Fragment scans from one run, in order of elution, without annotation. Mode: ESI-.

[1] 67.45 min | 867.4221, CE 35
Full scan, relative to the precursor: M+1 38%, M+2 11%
305.1391 = 26; 307.9289 = 15; 340.2975 = 14; 529.4087 = 16; 545.4698 = 11; 691.5178 = 35; 706.8723 = 32; 744.2540 = 48; 761.4045 = 24; 765.5593 = 12; 769.0136 = 29; 779.7957 = 17; 807.6002 = 14; 808.3218 = 13; 821.2972 = 21; 823.2625 = 63; 847.1526 = 37; 849.2884 = 100

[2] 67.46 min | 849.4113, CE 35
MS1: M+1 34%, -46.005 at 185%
320.0836 = 11; 486.0817 = 17; 503.2581 = 34; 508.3000 = 10; 519.2158 = 14; 715.0345 = 19; 763.3909 = 33; 765.1459 = 23; 777.7319 = 19; 790.5467 = 67; 804.0746 = 34; 806.6010 = 48; 812.2334 = 30; 814.3454 = 100; 822.6368 = 47; 832.3704 = 29

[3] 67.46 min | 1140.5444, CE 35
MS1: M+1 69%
849.3091 = 7; 866.7377 = 13; 867.3995 = 100; 954.4683 = 5; 960.3989 = 3; 967.4380 = 3; 1011.5039 = 49; 1047.4602 = 6; 1096.5642 = 5; 1104.3319 = 5; 1121.9258 = 20; 1122.5757 = 72

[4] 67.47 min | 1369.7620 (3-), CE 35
999.6002 = 20; 1209.1736 = 57; 1240.4320 = 23; 1280.8574 = 89; 1350.3386 = 25; 1353.0361 = 100

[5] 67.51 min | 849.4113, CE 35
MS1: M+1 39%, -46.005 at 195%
294.2488 = 18; 306.9759 = 21; 569.5563 = 44; 594.4151 = 21; 628.3822 = 31; 736.3126 = 57; 744.1138 = 14; 747.2280 = 24; 749.4969 = 98; 753.2704 = 13; 760.1854 = 37; 762.3373 = 13; 789.1799 = 77; 790.5084 = 55; 804.1931 = 55; 806.2198 = 27; 818.2131 = 21; 832.3931 = 100

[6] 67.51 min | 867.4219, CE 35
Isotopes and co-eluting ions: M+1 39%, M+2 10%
455.2253 = 23; 483.1010 = 8; 597.3702 = 10; 619.1462 = 17; 735.3629 = 19; 749.3056 = 29; 772.3264 = 13; 774.4590 = 16; 779.7030 = 20; 781.0525 = 25; 805.0165 = 12; 808.6256 = 15; 823.0087 = 100; 824.5473 = 10; 838.7955 = 13; 844.6645 = 28; 849.1783 = 79; 851.1947 = 10

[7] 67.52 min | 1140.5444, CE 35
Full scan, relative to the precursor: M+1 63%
866.7034 = 8; 867.3788 = 100; 954.5499 = 6; 1011.4086 = 41; 1047.4441 = 8; 1078.3750 = 5; 1085.8737 = 3; 1096.4757 = 4; 1104.6616 = 4; 1122.3296 = 86

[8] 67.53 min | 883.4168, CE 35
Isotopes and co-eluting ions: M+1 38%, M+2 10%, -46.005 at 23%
521.5727 = 20; 523.5421 = 12; 619.5218 = 18; 626.1379 = 11; 630.1599 = 20; 734.3402 = 9; 748.6047 = 8; 784.1558 = 13; 795.3953 = 12; 796.6071 = 34; 815.7009 = 15; 837.5150 = 35; 838.1862 = 30; 839.4039 = 100; 843.3500 = 17; 847.7090 = 10; 863.0372 = 18; 865.3455 = 19

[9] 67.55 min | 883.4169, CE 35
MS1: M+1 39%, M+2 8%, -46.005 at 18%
462.3060 = 24; 504.5624 = 27; 545.5443 = 28; 563.1135 = 36; 577.1118 = 25; 605.5253 = 29; 650.0337 = 22; 650.9557 = 51; 771.1722 = 20; 793.4141 = 23; 796.3959 = 35; 817.6451 = 16; 825.0637 = 38; 837.3820 = 55; 839.1556 = 74; 853.2742 = 88; 855.5048 = 19; 865.2632 = 100

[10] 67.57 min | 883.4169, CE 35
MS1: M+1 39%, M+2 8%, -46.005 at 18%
348.3293 = 83; 373.7418 = 33; 510.9956 = 78; 546.2135 = 33; 597.0092 = 64; 716.4195 = 24; 771.7626 = 33; 796.1915 = 85; 807.6182 = 54; 837.9816 = 52; 838.6451 = 22; 840.1973 = 100; 866.0630 = 16; 867.8313 = 98; 868.8083 = 35

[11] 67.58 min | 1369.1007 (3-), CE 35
1195.1077 = 58; 1240.0750 = 100; 1281.5856 = 92; 1325.2080 = 50; 1350.0635 = 56; 1723.2640 = 51

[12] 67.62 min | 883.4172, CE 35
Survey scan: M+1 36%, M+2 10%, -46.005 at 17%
512.4670 = 32; 588.6010 = 12; 606.1841 = 10; 618.5175 = 7; 640.2775 = 13; 642.8647 = 13; 709.7122 = 24; 737.8377 = 15; 786.7452 = 20; 800.7042 = 19; 811.3056 = 27; 816.7045 = 9; 822.0003 = 8; 839.8074 = 18; 840.7011 = 100

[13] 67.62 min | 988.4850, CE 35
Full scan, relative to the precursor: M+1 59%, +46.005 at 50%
290.0902 = 4; 306.0887 = 5; 308.1710 = 100; 901.4515 = 10; 926.4633 = 9; 970.4083 = 17

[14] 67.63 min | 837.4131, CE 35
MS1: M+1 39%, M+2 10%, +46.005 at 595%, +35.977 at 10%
322.9622 = 4; 397.2322 = 18; 415.1440 = 17; 541.1812 = 3; 559.2404 = 100; 577.2912 = 53

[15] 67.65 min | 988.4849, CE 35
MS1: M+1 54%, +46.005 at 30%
289.9922 = 10; 306.0842 = 4; 307.2618 = 10; 308.1896 = 100; 901.3811 = 4; 926.3795 = 14; 928.7106 = 4; 942.0118 = 7; 970.3400 = 32

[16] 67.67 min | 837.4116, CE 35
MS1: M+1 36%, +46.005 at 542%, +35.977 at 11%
253.2372 = 3; 397.1469 = 21; 415.1441 = 16; 559.1764 = 100; 577.2812 = 48

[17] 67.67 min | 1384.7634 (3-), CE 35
452.4648 = 56; 940.6128 = 93; 1162.1714 = 61; 1264.2314 = 65; 1338.3455 = 89; 1340.2366 = 100; 1367.6040 = 61

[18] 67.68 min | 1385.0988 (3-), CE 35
741.2263 = 64; 932.2438 = 69; 1175.6868 = 83; 1214.3484 = 90; 1345.8142 = 43; 1367.0486 = 42; 1473.4695 = 100

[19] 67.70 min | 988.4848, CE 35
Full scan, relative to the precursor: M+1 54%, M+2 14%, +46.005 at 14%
290.2794 = 5; 306.1577 = 6; 308.0825 = 100; 309.1471 = 48; 698.2988 = 3; 880.8680 = 15; 927.6355 = 29; 952.9618 = 4; 971.1161 = 37

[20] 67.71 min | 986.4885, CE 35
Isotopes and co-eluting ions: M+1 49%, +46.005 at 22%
288.0466 = 8; 306.0387 = 100; 723.8646 = 4; 857.3142 = 4; 899.3942 = 6; 924.6575 = 21; 968.3271 = 15

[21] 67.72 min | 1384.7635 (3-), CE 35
811.1507 = 66; 1063.2766 = 100; 1365.8948 = 82; 1366.8035 = 46

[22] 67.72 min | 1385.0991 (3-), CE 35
768.8274 = 28; 1064.1328 = 62; 1077.5092 = 96; 1332.5327 = 23; 1352.1162 = 41; 1366.0776 = 100

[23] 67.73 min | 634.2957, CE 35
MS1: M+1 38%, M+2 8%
179.0750 = 4; 210.0874 = 7; 254.1550 = 27; 272.1289 = 100; 273.2767 = 3; 308.1262 = 3; 360.7164 = 3; 361.3360 = 29; 588.5719 = 3; 616.1794 = 4

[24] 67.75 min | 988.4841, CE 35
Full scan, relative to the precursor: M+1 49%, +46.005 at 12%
290.0722 = 7; 308.1146 = 100; 309.1393 = 20; 880.7889 = 3; 927.5107 = 30; 971.2922 = 16

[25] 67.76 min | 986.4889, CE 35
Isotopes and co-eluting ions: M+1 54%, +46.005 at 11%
287.9658 = 4; 306.1914 = 100; 924.5305 = 19; 968.3276 = 19

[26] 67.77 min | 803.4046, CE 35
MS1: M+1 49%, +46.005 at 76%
397.1832 = 3; 545.2118 = 4; 591.1850 = 9; 609.2595 = 4; 757.8091 = 5; 785.4751 = 100

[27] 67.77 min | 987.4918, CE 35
288.2442 = 6; 289.0659 = 8; 306.1789 = 100; 307.1510 = 100; 426.9943 = 5; 589.4723 = 6; 716.3815 = 6; 729.8721 = 13; 775.1565 = 7; 858.3900 = 9; 884.8873 = 5; 900.5964 = 5; 919.3748 = 10; 925.5714 = 19; 941.0071 = 5; 943.4741 = 18; 967.1625 = 7; 969.5024 = 33

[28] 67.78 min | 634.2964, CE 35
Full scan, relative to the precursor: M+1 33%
254.1656 = 21; 272.0748 = 100; 361.3083 = 30; 593.1330 = 4; 616.4987 = 3

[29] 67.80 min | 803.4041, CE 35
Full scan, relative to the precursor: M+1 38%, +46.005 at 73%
591.3467 = 6; 757.5710 = 11; 785.3576 = 100

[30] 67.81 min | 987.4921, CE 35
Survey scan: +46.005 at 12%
306.1657 = 100; 307.0607 = 22; 461.2729 = 4; 749.5853 = 5; 857.1395 = 9; 858.2622 = 6; 900.2688 = 17; 925.4680 = 18; 943.4032 = 6; 969.3441 = 26

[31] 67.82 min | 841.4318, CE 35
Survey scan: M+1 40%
249.2781 = 11; 253.0966 = 13; 268.2191 = 14; 286.2280 = 91; 430.3091 = 3; 485.0717 = 5; 503.5254 = 8; 504.2109 = 100; 521.7727 = 4; 522.3797 = 42; 591.2834 = 4; 609.2800 = 22; 754.2088 = 25; 823.2980 = 4

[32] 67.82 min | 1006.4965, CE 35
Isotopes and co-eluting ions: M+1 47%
308.2731 = 19; 397.2177 = 21; 462.1862 = 46; 493.1307 = 21; 648.2978 = 80; 668.5364 = 54; 708.2762 = 27; 831.3767 = 25; 839.5885 = 37; 916.4149 = 79; 919.5856 = 26; 920.2100 = 27; 966.0101 = 29; 966.8442 = 25; 974.6478 = 54; 985.7900 = 100; 987.7594 = 28; 988.5503 = 34

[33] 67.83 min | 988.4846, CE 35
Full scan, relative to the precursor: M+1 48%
290.9920 = 14; 308.1451 = 100; 309.1551 = 57; 310.0679 = 14; 476.4724 = 6; 567.4501 = 5; 587.9288 = 25; 729.6520 = 8; 732.7107 = 7; 825.6406 = 5; 828.3912 = 16; 892.3247 = 10; 927.7358 = 16; 943.3896 = 8; 944.0991 = 16; 946.1724 = 6; 954.1519 = 6; 972.0813 = 100

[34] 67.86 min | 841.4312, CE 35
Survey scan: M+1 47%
249.1251 = 11; 253.1638 = 18; 268.1491 = 20; 286.1904 = 68; 311.2609 = 4; 412.1678 = 4; 430.2399 = 4; 502.8060 = 5; 504.2608 = 100; 518.3655 = 3; 522.2656 = 29; 591.0774 = 7; 608.5627 = 7; 609.3166 = 20; 754.3826 = 31; 797.1432 = 4

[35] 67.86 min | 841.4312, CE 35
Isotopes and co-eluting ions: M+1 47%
249.2697 = 22; 253.0774 = 36; 268.0650 = 24; 269.1328 = 16; 286.2061 = 100; 287.2454 = 46; 485.9984 = 4; 504.2631 = 60; 505.2964 = 67; 522.2689 = 36; 523.3394 = 30; 609.1611 = 9; 610.2807 = 26; 746.7318 = 5; 754.4234 = 11; 755.3766 = 59; 768.0701 = 5; 824.3466 = 13

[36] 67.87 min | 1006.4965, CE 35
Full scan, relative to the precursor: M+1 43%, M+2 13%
308.3117 = 14; 566.2576 = 22; 647.6167 = 12; 676.3935 = 20; 698.4744 = 14; 701.7145 = 20; 710.4594 = 14; 778.8135 = 20; 828.9752 = 16; 920.2788 = 8; 938.1804 = 11; 944.5652 = 33; 957.8638 = 45; 972.1256 = 15; 974.4135 = 18; 985.8574 = 100; 987.0105 = 31

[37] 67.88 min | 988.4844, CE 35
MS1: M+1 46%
308.2081 = 100; 309.2687 = 65; 310.1912 = 40; 546.2190 = 11; 601.3529 = 15; 645.2429 = 14; 702.1207 = 9; 837.3724 = 4; 854.2605 = 6; 855.7059 = 23; 858.1644 = 11; 874.4938 = 9; 882.1758 = 36; 928.4110 = 26; 936.5365 = 8; 944.0438 = 13; 946.3436 = 11; 972.3452 = 70

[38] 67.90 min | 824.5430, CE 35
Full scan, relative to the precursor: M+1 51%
764.3756 = 100

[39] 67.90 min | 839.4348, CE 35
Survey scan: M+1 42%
253.0012 = 25; 266.1847 = 12; 284.1545 = 72; 410.2284 = 4; 428.3409 = 4; 502.3792 = 100; 516.3637 = 8; 520.2861 = 32; 591.1442 = 5; 607.3578 = 30; 730.8995 = 9; 752.3691 = 27

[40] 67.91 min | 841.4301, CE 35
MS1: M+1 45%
253.2243 = 26; 254.1187 = 9; 268.1231 = 16; 269.0986 = 10; 286.1695 = 100; 287.2097 = 43; 311.2512 = 8; 374.0580 = 9; 412.3506 = 7; 504.2404 = 72; 505.3286 = 92; 522.2900 = 34; 523.2845 = 36; 546.2458 = 5; 609.3234 = 17; 610.3086 = 16; 755.2617 = 52; 819.8068 = 9

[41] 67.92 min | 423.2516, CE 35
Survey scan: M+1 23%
255.2983 = 100

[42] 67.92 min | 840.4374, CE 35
249.1993 = 17; 250.2284 = 10; 253.0877 = 15; 266.0969 = 9; 284.1049 = 86; 285.1830 = 42; 502.2593 = 100; 503.2453 = 84; 517.4625 = 9; 520.1398 = 44; 521.2451 = 21; 607.2198 = 24; 608.2130 = 19; 648.1476 = 10; 752.6507 = 20; 753.4522 = 61; 794.7864 = 10; 804.3336 = 9

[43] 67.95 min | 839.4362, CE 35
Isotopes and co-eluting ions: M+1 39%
248.1316 = 5; 249.2944 = 9; 253.0961 = 12; 266.2352 = 18; 284.0761 = 72; 428.3723 = 3; 502.2210 = 100; 516.2033 = 4; 520.2405 = 35; 607.3417 = 13; 677.4255 = 3; 731.0411 = 7; 751.7297 = 4; 752.4934 = 33; 816.8248 = 4; 820.8282 = 4

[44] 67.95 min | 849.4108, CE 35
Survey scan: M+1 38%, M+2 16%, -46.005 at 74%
409.3874 = 35; 459.2352 = 56; 592.8051 = 100; 623.2880 = 57; 652.6944 = 13; 707.3577 = 48; 730.1503 = 18; 731.5739 = 21; 747.0400 = 44; 749.7595 = 24; 763.3483 = 33; 785.8336 = 16; 786.9588 = 22; 803.2701 = 100; 805.5043 = 88; 820.9163 = 16

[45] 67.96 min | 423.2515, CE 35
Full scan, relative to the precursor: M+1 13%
255.2265 = 100

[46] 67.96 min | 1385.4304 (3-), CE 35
1036.5422 = 100; 1111.4208 = 96; 1325.6638 = 91

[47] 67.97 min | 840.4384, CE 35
253.1740 = 12; 253.9563 = 9; 266.1560 = 9; 267.3220 = 23; 284.2080 = 50; 285.1777 = 34; 410.4042 = 11; 502.2836 = 100; 503.2202 = 72; 520.1379 = 37; 521.2496 = 20; 607.5234 = 19; 608.2666 = 12; 731.9517 = 22; 752.8308 = 27; 753.4849 = 39; 796.4287 = 14; 822.4313 = 10

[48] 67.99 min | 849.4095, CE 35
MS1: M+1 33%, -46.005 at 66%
305.2883 = 18; 344.2845 = 34; 381.2367 = 63; 533.6472 = 18; 539.1318 = 47; 564.5627 = 100; 607.1990 = 50; 630.9567 = 49; 635.2839 = 25; 673.1898 = 25; 681.3250 = 16; 685.2457 = 16; 694.0987 = 33; 717.7312 = 18; 737.7388 = 27; 762.2308 = 43; 785.7147 = 47; 802.9601 = 63

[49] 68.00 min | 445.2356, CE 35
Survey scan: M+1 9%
277.2483 = 100; 381.0774 = 6; 401.4752 = 8

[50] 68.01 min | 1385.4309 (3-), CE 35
507.5156 = 100; 1174.1996 = 45; 1325.5774 = 28; 1354.2971 = 100; 1355.5703 = 70; 1367.4194 = 66

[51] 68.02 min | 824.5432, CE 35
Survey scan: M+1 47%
495.7689 = 6; 726.3038 = 3; 730.3184 = 3; 762.9371 = 4; 764.6315 = 5; 765.5849 = 14; 766.5032 = 100; 780.2220 = 4; 780.8588 = 8

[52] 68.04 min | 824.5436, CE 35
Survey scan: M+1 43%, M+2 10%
765.3133 = 7; 766.4935 = 100; 780.1343 = 10; 780.7801 = 11; 790.4951 = 3

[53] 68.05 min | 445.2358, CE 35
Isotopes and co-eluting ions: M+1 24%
277.2418 = 100; 381.1228 = 5; 401.3573 = 5

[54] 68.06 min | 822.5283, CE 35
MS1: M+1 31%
277.1751 = 5; 592.5528 = 5; 735.6782 = 4; 762.3801 = 100; 804.2007 = 9

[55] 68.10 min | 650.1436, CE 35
269.2399 = 7; 314.2672 = 5; 432.3529 = 3; 469.1973 = 4; 488.0500 = 8; 509.6754 = 4; 584.9271 = 10; 589.2177 = 4; 603.6891 = 15; 604.6049 = 27; 605.4143 = 15; 606.2055 = 100; 609.7897 = 5; 629.3860 = 3

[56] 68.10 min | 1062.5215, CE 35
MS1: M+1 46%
308.2123 = 10; 376.2263 = 11; 717.3712 = 3; 727.0106 = 12; 753.2990 = 15; 767.5364 = 4; 840.4751 = 4; 853.5503 = 5; 876.3881 = 7; 933.6255 = 15; 946.2904 = 4; 969.3524 = 3; 982.3271 = 15; 1000.4839 = 28; 1015.9954 = 41; 1026.2866 = 40; 1030.5405 = 6; 1044.2771 = 100

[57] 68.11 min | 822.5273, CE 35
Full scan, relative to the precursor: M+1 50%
629.0040 = 4; 736.5993 = 6; 762.3200 = 100; 776.2953 = 5

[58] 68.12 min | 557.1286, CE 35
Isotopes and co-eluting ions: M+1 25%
471.1652 = 3; 495.4631 = 5; 512.5684 = 4; 513.1762 = 100; 539.3951 = 4

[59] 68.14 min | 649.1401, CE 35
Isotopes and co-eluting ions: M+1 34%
366.9084 = 4; 525.5919 = 4; 602.9103 = 8; 604.7194 = 20; 605.3293 = 100; 630.5229 = 3

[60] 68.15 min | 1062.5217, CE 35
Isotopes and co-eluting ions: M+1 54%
307.1333 = 3; 308.1909 = 9; 350.0187 = 8; 376.2486 = 8; 772.2192 = 4; 789.3568 = 3; 920.3756 = 6; 933.6793 = 20; 975.3608 = 4; 982.4271 = 20; 1000.4988 = 69; 1007.9949 = 10; 1014.6847 = 5; 1015.9294 = 29; 1016.8577 = 8; 1026.5842 = 58; 1035.1130 = 5; 1044.3591 = 100

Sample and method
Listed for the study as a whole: Petroselinum crispum, blank sample
Acquired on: LTQ-FT (Thermo Fisher Scientific)
Sample: cultivar: Paramount; tissue: shoot; organism: Petroselinum crispum
Project: LC-MS analysis of parsley
